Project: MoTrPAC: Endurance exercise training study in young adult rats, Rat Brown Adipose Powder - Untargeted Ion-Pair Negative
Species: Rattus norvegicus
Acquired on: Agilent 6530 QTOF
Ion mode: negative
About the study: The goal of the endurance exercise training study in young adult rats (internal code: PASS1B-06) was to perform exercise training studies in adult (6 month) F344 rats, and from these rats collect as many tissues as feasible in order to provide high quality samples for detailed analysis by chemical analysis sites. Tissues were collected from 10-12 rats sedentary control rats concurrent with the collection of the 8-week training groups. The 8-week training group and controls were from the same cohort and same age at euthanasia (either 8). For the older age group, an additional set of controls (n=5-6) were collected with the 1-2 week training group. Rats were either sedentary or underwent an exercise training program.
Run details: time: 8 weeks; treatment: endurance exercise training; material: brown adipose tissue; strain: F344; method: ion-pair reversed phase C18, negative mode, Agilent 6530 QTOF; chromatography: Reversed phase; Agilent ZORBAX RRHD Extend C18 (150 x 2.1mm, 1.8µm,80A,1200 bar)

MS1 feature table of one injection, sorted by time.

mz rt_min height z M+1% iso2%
1139.001 14.29 3.2e3 1 112 -
954.001 14.29 3.0e3 - - -
958.000 14.29 2.9e3 - - -
959.998 14.29 2.9e3 - - -
962.005 14.29 2.5e3 - - -
1074.005 14.30 3.9e3 - - -
1174.995 14.30 3.9e3 - - -
1168.012 14.30 3.8e3 - - -
1052.991 14.30 3.5e3 - - -
981.988 14.30 3.4e3 - - -
997.999 14.30 3.4e3 - - -
1023.992 14.30 3.3e3 - - -
1056.003 14.30 3.3e3 - - -
1008.990 14.30 3.2e3 - - -
1016.994 14.30 3.1e3 - - -
1018.996 14.30 2.9e3 - - -
972.002 14.30 2.8e3 - - -
1026.999 14.30 2.6e3 - - -
990.990 14.30 2.6e3 - - -
572.288 14.32 5.8e3 1 54 29
1058.997 14.32 3.7e3 1 97 -
1170.019 14.32 3.6e3 - - -
1052.002 14.32 3.6e3 - - -
1120.006 14.32 3.6e3 - - -
1174.009 14.32 3.6e3 - - -
1110.998 14.32 3.5e3 - - -
1150.011 14.32 3.5e3 - - -
1028.993 14.32 3.5e3 1 95 -
1032.003 14.32 3.4e3 - - -
1044.001 14.32 3.3e3 - - -
456.288 14.32 2.8e3 - - -
1000.000 14.32 2.7e3 - - -
978.988 14.32 2.7e3 - - -
939.998 14.32 2.4e3 1 88 -
266.201 14.34 5.6e3 - - -
1102.999 14.34 4.2e3 1 84 92
527.294 14.34 3.9e3 - - -
1070.002 14.34 3.7e3 - - -
1092.007 14.34 3.7e3 - - -
1148.007 14.34 3.6e3 - - -
1137.000 14.34 3.6e3 1 103 -
1046.004 14.34 3.5e3 - - -
1102.005 14.34 3.4e3 - - -
1186.012 14.34 3.4e3 - - -
1082.007 14.34 3.3e3 - - -
1133.004 14.34 3.2e3 - - -
329.194 14.34 3.1e3 - - -
498.275 14.34 2.6e3 - - -
938.988 14.34 2.4e3 - - -
1037.985 14.35 6.0e3 - - -
1094.009 14.35 4.3e3 - - -
1176.011 14.35 3.7e3 - - -
1034.002 14.35 3.6e3 1 85 97
1084.003 14.35 3.6e3 - - -
1154.009 14.35 3.5e3 - - -
1050.003 14.35 3.4e3 - - -
1076.996 14.35 3.4e3 1 97 -
1168.999 14.35 3.4e3 1 96 -
1114.007 14.35 3.2e3 - - -
1026.991 14.35 3.0e3 - - -
965.997 14.35 2.9e3 - - -
947.997 14.35 2.7e3 - - -
484.255 14.37 4.7e3 - - -
744.925 14.37 4.4e3 - - -
972.233 14.37 3.7e3 1 39 -
1076.006 14.37 3.6e3 - - -
1001.999 14.37 3.5e3 - - -
1172.008 14.37 3.5e3 - - -
1192.011 14.37 3.4e3 - - -
1088.005 14.37 3.4e3 - - -
1072.008 14.37 3.3e3 - - -
1090.005 14.37 3.3e3 - - -
1005.999 14.37 3.3e3 - - -
986.006 14.37 3.1e3 - - -
967.999 14.37 2.7e3 - - -
941.998 14.37 2.4e3 - - -
922.002 14.37 2.4e3 - - -
893.990 14.37 2.3e3 1 78 -
538.276 14.38 8.3e3 1 35 -
560.257 14.38 4.9e3 - - -
1116.008 14.38 3.8e3 - - -
1068.006 14.38 3.7e3 - - -
1198.013 14.38 3.6e3 - - -
991.995 14.38 3.6e3 - - -
1100.007 14.38 3.5e3 - - -
1086.005 14.38 3.5e3 - - -
1134.009 14.38 3.5e3 - - -
1166.010 14.38 3.5e3 - - -
1190.012 14.38 3.5e3 - - -
605.034 14.38 3.4e3 - - -
1126.008 14.38 3.4e3 - - -
1023.998 14.38 3.4e3 - - -
1026.004 14.38 3.2e3 - - -
1080.005 14.38 3.2e3 - - -
1064.004 14.38 3.2e3 - - -
1003.996 14.38 3.1e3 - - -
961.991 14.38 3.0e3 - - -
1052.998 14.38 2.6e3 - - -
943.996 14.38 2.5e3 - - -
901.994 14.38 2.5e3 - - -
730.205 14.38 2.4e3 - - -
950.988 14.38 2.4e3 - - -
586.302 14.38 2.3e3 - - -
350.111 14.40 8.7e3 - - -
435.085 14.40 4.7e3 - - -
307.146 14.40 4.6e3 - - -
1124.004 14.40 4.0e3 - - -
989.998 14.40 3.8e3 - - -
1130.010 14.40 3.8e3 - - -
1180.012 14.40 3.8e3 - - -
1016.003 14.40 3.7e3 - - -
1158.007 14.40 3.7e3 - - -
1184.010 14.40 3.5e3 - - -
977.995 14.40 3.5e3 - - -
1156.009 14.40 3.5e3 - - -
1010.000 14.40 3.4e3 - - -
1027.999 14.40 3.4e3 - - -
1019.999 14.40 3.4e3 - - -
1035.999 14.40 3.4e3 - - -
994.002 14.40 3.3e3 - - -
1142.007 14.40 3.2e3 - - -
1178.011 14.40 3.2e3 - - -
774.984 14.40 3.2e3 - - -
1042.005 14.40 3.2e3 - - -
951.994 14.40 3.0e3 - - -
987.994 14.40 3.0e3 - - -
975.996 14.40 3.0e3 - - -
654.381 14.40 2.9e3 1 60 -
690.006 14.40 2.9e3 - - -
472.309 14.40 2.7e3 - - -
919.992 14.40 2.6e3 - - -
911.990 14.40 2.5e3 - - -
567.295 14.42 6.7e3 1 38 -
440.142 14.42 4.6e3 - - -
1128.009 14.42 3.8e3 - - -
382.205 14.42 3.8e3 - - -
1062.000 14.42 3.5e3 - - -
742.429 14.42 3.5e3 - - -
955.995 14.42 3.4e3 - - -
1160.007 14.42 3.4e3 - - -
1132.008 14.42 3.4e3 - - -
698.405 14.42 3.3e3 - - -
892.973 14.42 3.2e3 - - -
1008.001 14.42 3.2e3 - - -
429.284 14.42 2.9e3 - - -
610.357 14.42 2.9e3 - - -
397.124 14.42 2.7e3 - - -
927.993 14.42 2.6e3 - - -
945.995 14.42 2.5e3 - - -
309.142 14.43 6.4e3 - - -
566.290 14.43 5.5e3 - - -
1066.004 14.43 4.1e3 - - -
1058.000 14.43 3.9e3 - - -
1144.010 14.43 3.8e3 - - -
1112.009 14.43 3.6e3 - - -
1054.004 14.43 3.4e3 - - -
1022.001 14.43 3.3e3 - - -
974.000 14.43 3.1e3 - - -
786.453 14.43 3.1e3 - - -
969.997 14.43 2.9e3 - - -
971.999 14.43 2.4e3 - - -
1018.273 14.43 2.4e3 - - -
949.991 14.43 2.4e3 - - -
389.293 14.45 6.9e3 - - -
379.142 14.45 4.4e3 - - -
1110.006 14.45 4.0e3 - - -
1108.009 14.45 3.6e3 - - -
1164.013 14.45 3.5e3 - - -
1194.012 14.45 3.4e3 - - -
988.981 14.45 2.7e3 - - -
648.312 14.45 2.5e3 - - -
933.996 14.45 2.4e3 - - -
895.994 14.45 2.4e3 - - -
503.361 14.47 9.1e3 1 30 -
1061.912 14.47 7.1e3 - - -
702.244 14.47 6.8e3 1 32 -
617.271 14.47 6.7e3 1 50 25
787.219 14.47 6.6e3 1 45 -
354.211 14.47 6.5e3 - - -
948.236 14.47 6.1e3 1 53 -
957.167 14.47 5.9e3 1 40 -
872.192 14.47 5.7e3 1 36 -
520.267 14.47 5.6e3 - - -
1042.140 14.47 5.1e3 1 46 -
1127.113 14.47 4.4e3 1 46 32
595.289 14.47 4.4e3 1 43 -
1048.003 14.47 3.4e3 - - -
957.993 14.47 2.6e3 - - -
551.297 14.47 2.6e3 - - -
963.995 14.47 2.5e3 - - -
891.964 14.48 1.0e4 - - -
976.941 14.48 9.3e3 - - -
1146.887 14.48 5.3e3 1 28 -
494.274 14.48 4.3e3 - - -
1096.008 14.48 3.2e3 - - -
794.926 14.50 5.2e3 - - -
472.321 14.50 4.9e3 1 25 -
937.989 14.50 2.7e3 - - -
925.995 14.50 2.4e3 - - -
280.147 14.52 4.7e3 - - -
